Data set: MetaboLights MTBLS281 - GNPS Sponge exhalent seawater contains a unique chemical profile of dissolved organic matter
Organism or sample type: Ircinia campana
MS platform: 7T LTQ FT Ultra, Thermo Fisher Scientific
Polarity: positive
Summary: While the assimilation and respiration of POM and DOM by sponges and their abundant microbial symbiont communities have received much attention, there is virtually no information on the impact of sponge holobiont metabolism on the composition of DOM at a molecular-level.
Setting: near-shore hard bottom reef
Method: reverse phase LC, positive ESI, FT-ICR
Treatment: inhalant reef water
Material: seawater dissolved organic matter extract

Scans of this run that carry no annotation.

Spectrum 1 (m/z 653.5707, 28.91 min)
Strong, above 50% of base peak | 636.555,383.297,596.880
Medium, 15-50% | 635.968,384.411,637.387,402.421,611.203,372.252,624.237,201.126,583.344,313.244,390.478,586.058,626.741,486.495,596.158,610.147,556.833,355.301,523.327,299.278,369.343,544.153,296.273,509.243,474.479,431.249,580.304,297.146,573.155,553.346,190.902,448.176
Weak, below 15% | 541.543

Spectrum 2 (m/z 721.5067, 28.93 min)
Strong, above 50% of base peak | 703.422,648.330
Medium, 15-50% | 509.469,675.830,704.083,704.608,578.350,533.298,661.518,685.526,611.538,463.438,678.363,575.457,623.671,373.152,545.510,434.079
Weak, below 15% | 462.151,333.260,693.656,437.391,455.265,371.412,327.257,601.469,408.200,677.353,480.965,489.269,413.196,346.232,357.732,389.056,427.096,631.322

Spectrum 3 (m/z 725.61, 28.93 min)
Strong, above 50% of base peak | 431.050
Medium, 15-50% | 707.368,449.119,683.350
Weak, below 15% | 445.103,681.367,399.088,473.295,464.983,678.938,371.969,407.209,549.327,324.149,553.159,692.882,349.111,597.228,336.156,476.217,296.908,220.970,361.209,635.147,396.139,522.089,435.088,463.380,321.396,402.045,665.156,473.930,520.664,689.411,399.914,278.038

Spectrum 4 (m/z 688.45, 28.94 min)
Strong, above 50% of base peak | 670.635,669.554
Medium, 15-50% | 671.320,629.222,475.152,643.195,324.854,644.206,463.384,562.527,389.208,614.627,645.453,634.282,656.603
Weak, below 15% | 391.402,571.236,354.874,620.167,652.155,642.512,443.405,575.333,395.323,312.068,603.476,542.342,381.801,514.529,431.504,621.311,659.077,383.314,357.105,408.063,345.223

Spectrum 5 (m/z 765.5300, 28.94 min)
Strong, above 50% of base peak | 748.137,500.266,747.388,703.518,691.134,477.193,664.367
Medium, 15-50% | 659.596,705.525,391.271,393.051,483.259,721.821,666.547,520.277,573.480,482.558,418.095,431.321,752.331,727.738,663.410,441.231,614.833,427.404,729.396,603.971,434.229,563.489,554.769,746.475,353.316,658.301,362.286,481.171,316.966

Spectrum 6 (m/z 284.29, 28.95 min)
Strong, above 50% of base peak | 266.095
Medium, 15-50% | 267.069,256.163,101.984,242.093,240.218,243.132,88.035,116.097,257.057,226.071,238.151,239.149
Weak, below 15% | 228.189,241.068,224.168,200.247,186.140,225.104,172.018,269.144,214.173,198.960,254.231,212.059,244.059,157.978,210.157,211.235,167.030,268.157,213.104,125.074,190.032,207.105,253.096

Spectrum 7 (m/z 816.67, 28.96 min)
Strong, above 50% of base peak | 758.376
Medium, 15-50% | 774.261,465.288,452.197,798.470,726.512
Weak, below 15% | 457.376,421.468,383.365,492.440,682.822,771.516,392.118,370.064,450.073,800.719,663.704,588.428,754.221,409.849,439.083,519.228,747.907,630.351,376.105,505.512,248.906,281.345,495.116,423.001,418.116,566.148,454.228,684.488,665.366,463.204

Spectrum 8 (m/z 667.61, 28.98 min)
Strong, above 50% of base peak | 649.279,650.321,623.246
Medium, 15-50% | 624.174,607.143,636.214,639.241,625.076
Weak, below 15% | 521.058,609.487,332.981,493.578,569.393,398.154,345.180,507.387,445.121,243.185,583.508,398.980,487.654,444.451,411.230,330.927,478.239,611.456,541.313,437.476,490.925,621.004,504.570,539.119,466.902,464.333,602.583,520.181

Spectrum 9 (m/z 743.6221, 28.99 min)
Strong, above 50% of base peak | 725.672
Medium, 15-50% | 725.112,726.526,699.293,569.373,489.147,696.925,675.163,685.310,684.072,698.022,623.524
Weak, below 15% | 608.400,354.076,701.453,427.183,715.887,513.367,476.000,391.353,656.301,420.241,410.188,389.068,346.159,660.466,455.174,584.275,641.342,349.180,482.144,549.345,274.972,560.080,545.413,457.232

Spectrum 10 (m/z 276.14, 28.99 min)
Strong, above 50% of base peak | 258.145
Medium, 15-50% | 259.116,232.201,216.048,248.136,217.063,233.117
Weak, below 15% | 234.088,217.997,230.135,230.995,246.261,206.127,205.114,240.153,244.235,175.973,204.202,261.182,202.954,247.093,178.140,192.127,215.010,214.143,188.042,190.090,163.137,202.045,191.107,212.041,198.189,189.186,164.178,257.209,229.012

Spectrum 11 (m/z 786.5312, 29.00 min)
Strong, above 50% of base peak | 663.174
Weak, below 15% | 663.734,607.296,744.479,767.406,431.428,453.214,718.180,769.043,655.217,389.424,340.288,668.566,728.452,506.419

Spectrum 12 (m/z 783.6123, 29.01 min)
Strong, above 50% of base peak | 765.614
Medium, 15-50% | 377.271,739.134,446.518
Weak, below 15% | 765.002,721.353,404.669,746.957,623.316,473.228,502.244,711.901,740.234,681.524,761.633,747.909,775.045,724.413,607.044,434.159,605.976,509.576,651.218,485.268,609.301,723.713,668.653,542.995,701.162,478.067,537.446,453.407,722.850,420.407,685.645,500.923

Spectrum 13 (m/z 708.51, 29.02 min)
Strong, above 50% of base peak | 663.345
Medium, 15-50% | 607.215
Weak, below 15% | 662.839,690.274

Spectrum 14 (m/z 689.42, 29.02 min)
Strong, above 50% of base peak | 671.272,670.431
Medium, 15-50% | 645.454,671.923,644.510,621.097,591.368,602.474,651.227,654.489,561.372,504.515,661.442,646.441,558.240
Weak, below 15% | 314.685,657.256,633.159,336.117,585.510,586.646,593.156,643.348,608.594,675.244,604.509,627.370,299.366,334.979,408.321,652.126,615.610,542.339,643.939,391.470,465.469

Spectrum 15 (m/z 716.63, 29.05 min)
Strong, above 50% of base peak | 698.336,575.502,699.235
Medium, 15-50% | 672.276,673.183,584.857,658.415,397.405,350.043,540.305,659.501,328.284,518.660,360.240
Weak, below 15% | 358.838,429.412,570.456,391.061,386.231,516.572,398.194,637.188,437.437,419.130,679.284,483.920,688.486,542.105,580.354,639.282,496.424,483.311,465.427,314.156,580.978,511.667

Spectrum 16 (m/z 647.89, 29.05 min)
Strong, above 50% of base peak | 629.185,630.339
Medium, 15-50% | 589.974,603.860,604.403,631.299,575.455
Weak, below 15% | 331.131,619.325,600.951,602.328,620.424,588.360,611.099,330.214,471.505,516.115,576.417,616.298,581.385,386.233,574.229,494.467,561.757,520.298,606.510,428.684,579.606,624.831,284.985,603.027,449.181,487.026,328.754,539.174,321.152

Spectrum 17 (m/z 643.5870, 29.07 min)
Strong, above 50% of base peak | 625.294
Medium, 15-50% | 626.343,600.023,597.596
Weak, below 15% | 499.201,615.399,511.361,612.382,575.339,580.226,572.297,515.126,523.561,599.208,502.318,441.477,323.300,503.821,249.959,241.202,396.338,601.231,425.746,527.244,603.753,555.364,606.446,294.210,365.809,552.313,561.062,554.274,462.711,563.166,596.864,352.254

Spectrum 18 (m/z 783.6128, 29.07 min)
Strong, above 50% of base peak | 766.536
Medium, 15-50% | 666.602,668.447,378.192,524.345
Weak, below 15% | 738.664,640.192,360.224,372.051,769.783,619.643,765.593,624.701,460.146,654.241,740.344,757.755,376.119,748.556,641.571,522.866,741.465,535.267,295.200,385.454,669.639,440.142,355.315,381.348,418.060,463.198,386.305,585.447,600.909,504.426,659.074

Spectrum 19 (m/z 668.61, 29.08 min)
Strong, above 50% of base peak | 650.211,651.378,624.438
Medium, 15-50% | 600.131,596.136,625.315,641.354,498.286,380.937,369.165,623.193,367.063,387.279,345.008,522.831,473.249,540.272,383.961
Weak, below 15% | 668.620,461.114,582.726,555.674,375.341,374.073,303.053,632.290,227.115,539.449,337.063,372.030,311.355,585.102,214.132,340.401,526.307,544.163

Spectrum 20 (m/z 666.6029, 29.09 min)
Strong, above 50% of base peak | 648.280,610.251,649.345,602.489,507.155,608.815,625.164
Medium, 15-50% | 622.265,642.645,514.552,620.122,586.810,371.297,650.413,479.201,603.312,496.468,623.320,530.166,415.268,587.376,635.453,448.190,639.114,606.562,593.479,333.292,629.973,550.608,320.241,548.289,414.418,533.313,544.464,421.344,491.407

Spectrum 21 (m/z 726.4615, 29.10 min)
Strong, above 50% of base peak | 726.462,431.053
Medium, 15-50% | 432.270
Weak, below 15% | 449.189,450.315,708.708,683.226,682.342,680.272,386.327,635.801,446.205,371.242,396.474,523.589,538.311,361.106,429.955,607.377,469.222,397.323,628.727,425.145,400.393

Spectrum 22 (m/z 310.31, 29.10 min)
Strong, above 50% of base peak | 293.192,292.140,275.265
Weak, below 15% | 264.094,282.156,268.142,266.084,249.997,250.971,226.102,227.166,212.166,254.125,252.059,219.194,184.154,205.209,134.981,295.259,153.176,268.977,177.092,267.112,198.124,283.068,280.183,238.200,149.081,180.060,235.072,151.132,274.168,139.139,114.046,170.023,294.209

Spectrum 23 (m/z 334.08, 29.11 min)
Strong, above 50% of base peak | 316.153
Medium, 15-50% | 315.207,306.336,288.109,275.097,290.167,274.207,272.153,317.111
Weak, below 15% | 292.036,291.078,293.138,289.075,302.171,305.129,298.111,270.082,276.110,202.056,273.129,287.022,262.087,319.265,220.137,204.174,236.089,297.183,248.130,245.102,176.092,218.069,246.142

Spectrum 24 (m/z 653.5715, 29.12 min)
Strong, above 50% of base peak | 383.291,635.196
Medium, 15-50% | 636.158,359.064,609.467,608.308,617.333,388.956
Weak, below 15% | 537.175,387.132,595.286,243.206,493.367,345.383,618.110,401.232,229.070,407.350,343.269,519.375,593.163,233.074,634.395,285.284,251.125,577.478,373.415,521.423,342.209,201.046,433.358,620.146,491.285,403.125,377.323,590.586

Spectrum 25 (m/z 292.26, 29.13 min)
Strong, above 50% of base peak | 219.198
Medium, 15-50% | 274.152,275.116
Weak, below 15% | 246.124,248.114,249.187,247.105,264.100,233.051,232.113,260.031,249.994,203.999,234.258,218.130,206.145,251.931,251.011,264.998,256.219

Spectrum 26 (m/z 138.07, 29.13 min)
Strong, above 50% of base peak | 96.005,109.892,120.977
Medium, 15-50% | 119.988,111.075,131.011,123.043,68.953,82.000
Weak, below 15% | 108.861,108.089,129.126

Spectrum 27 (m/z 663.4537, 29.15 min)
Strong, above 50% of base peak | 607.220
Medium, 15-50% | 551.259
Weak, below 15% | 543.385,495.218,606.664

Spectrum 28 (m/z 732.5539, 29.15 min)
Strong, above 50% of base peak | 714.268,690.472
Medium, 15-50% | 466.462,290.100,685.584,688.326,686.269,586.900,639.279,576.588,574.722,696.526,368.282,448.140,360.959,638.127,715.153,421.123,617.017,379.130,422.986,674.170,721.226,380.006,582.927,664.150,542.917,525.269,526.365
Weak, below 15% | 358.005,650.248,324.073,687.199,659.055,440.069,641.307

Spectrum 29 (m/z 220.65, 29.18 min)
Strong, above 50% of base peak | 203.077,202.066
Medium, 15-50% | 204.145,178.026,178.981,192.059,177.026,193.097,176.077,174.063
Weak, below 15% | 161.989,150.002,205.076,162.999,175.023,163.999,206.056,180.053,160.061,137.019,136.064,150.956,164.907,161.108,148.980,190.051,135.058,191.085,123.956,147.061,122.048,187.941,159.091,111.973,145.998,95.041

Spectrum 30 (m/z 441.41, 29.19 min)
Strong, above 50% of base peak | 423.113,424.222,397.149
Medium, 15-50% | 395.072,396.122,413.109,399.173,381.190,383.040
Weak, below 15% | 400.171,379.018,405.201,414.115,301.174,397.983,295.190,373.009,357.307,366.713,382.073,384.079,342.332,280.920,410.165,411.213,329.292,317.171,203.099,313.231,369.135,409.213,215.163,370.246,349.166,424.828,412.074

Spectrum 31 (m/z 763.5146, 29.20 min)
Strong, above 50% of base peak | 746.280,745.294,398.819,617.346,703.515,662.402
Medium, 15-50% | 558.658,397.030,307.014,417.285,373.158,533.126,460.103,443.318,437.175,392.328,707.403,441.307,356.275,411.224,733.477,583.099,455.161,747.571,486.969,661.591,612.521,589.347,664.309,618.532,600.053,289.272,626.484,468.501,357.168,705.402

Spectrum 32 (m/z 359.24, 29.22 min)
Strong, above 50% of base peak | 341.014,342.189
Medium, 15-50% | 313.126,315.194,316.207,331.174,340.211,332.188,317.254
Weak, below 15% | 314.368,300.299,299.075,344.187,318.119,246.237,327.092,301.258,328.296,272.263,229.165,200.141,282.224,278.226,232.952,323.033,285.113,245.088,242.914,259.166,313.837,287.166,290.168,289.191,296.922,199.020,275.185

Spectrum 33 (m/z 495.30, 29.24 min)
Strong, above 50% of base peak | 477.169
Medium, 15-50% | 451.146,439.143,478.306,437.242,448.989,459.065,436.151
Weak, below 15% | 452.244,434.223,453.204,363.207,424.462,465.228,407.224,421.133,467.310,408.301,476.579,427.112,339.184,486.500,463.161,383.225,375.294,343.993,251.982,394.132,468.121,204.983,359.206,405.227,413.055,466.507,391.278,433.461

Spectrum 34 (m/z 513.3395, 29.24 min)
Strong, above 50% of base peak | 495.196,469.215,496.128,470.322
Medium, 15-50% | 494.571,439.274,445.083,477.343,452.281,385.165,451.105,454.176,485.229,498.184,457.314,486.083
Weak, below 15% | 431.234,301.196,428.185,438.148,310.213,402.440,478.188,296.973,339.196,377.169,471.461,401.158,283.125,493.964,427.222,453.271,483.239,433.291,266.135,468.337

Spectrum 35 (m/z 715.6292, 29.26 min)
Strong, above 50% of base peak | 697.151,671.556,698.467
Medium, 15-50% | 669.140,635.293,368.027,656.206,629.497,371.160,479.305,569.225,385.243,697.930,377.278,670.360,587.064,341.332,657.220,534.500,407.322,583.037,596.262,317.083,514.339,411.331,452.119,396.911,540.559,508.463,370.404,391.068,653.504,339.161,382.166,575.264,639.419

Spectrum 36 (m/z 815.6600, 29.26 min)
Strong, above 50% of base peak | 757.516,773.287
Medium, 15-50% | 725.602,775.238,771.404,797.228,797.793
Weak, below 15% | 799.611,699.262,657.652,747.149,646.427,350.824,778.445,435.499,399.048,655.406,786.755,745.331,683.068,461.236,769.750,560.952,718.948,753.098,417.980,324.160,741.225,267.120,669.452,357.373,444.202,519.539,783.372,755.289,465.286

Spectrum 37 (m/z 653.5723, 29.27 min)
Strong, above 50% of base peak | 383.133,636.284,401.300,201.071
Medium, 15-50% | 355.114,610.281,596.063,311.043,493.217,384.293,611.229,637.313,331.053,477.965,334.202,287.192,566.276,479.228,371.257,583.291,389.268,597.404,489.040,586.188,569.287,274.303,364.312,418.141
Weak, below 15% | 338.223,555.286,333.316,186.992,608.127,595.452,494.161,215.036

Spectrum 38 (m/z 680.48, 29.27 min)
Strong, above 50% of base peak | 662.387
Medium, 15-50% | 663.346,643.965,636.159,422.167,621.199,291.207,359.303,652.477,399.219,651.227,388.248,634.130,619.375,564.528,502.564,286.834,514.909
Weak, below 15% | 582.158,521.188,404.933,612.926,464.889,637.129,462.383,495.235,519.461,447.458,356.346,605.071,638.706,599.665,611.860,593.370,574.472,386.276

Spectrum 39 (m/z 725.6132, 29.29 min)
Strong, above 50% of base peak | 431.163
Medium, 15-50% | 707.294,449.082,681.413,697.163
Weak, below 15% | 549.154,491.417,683.271,501.039,445.177,417.078,473.177,399.121,708.379,447.178,401.052,489.336,391.041,559.833,646.378,678.833,609.402,687.279,593.234,599.232,665.569,637.630,373.216,537.664,421.195,385.124,343.131,633.342,643.400,581.343,521.259

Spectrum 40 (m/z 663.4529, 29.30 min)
Strong, above 50% of base peak | 608.239
Medium, 15-50% | 607.322,552.267,551.147
Weak, below 15% | 646.361,496.159,647.308,618.014,530.695,544.388
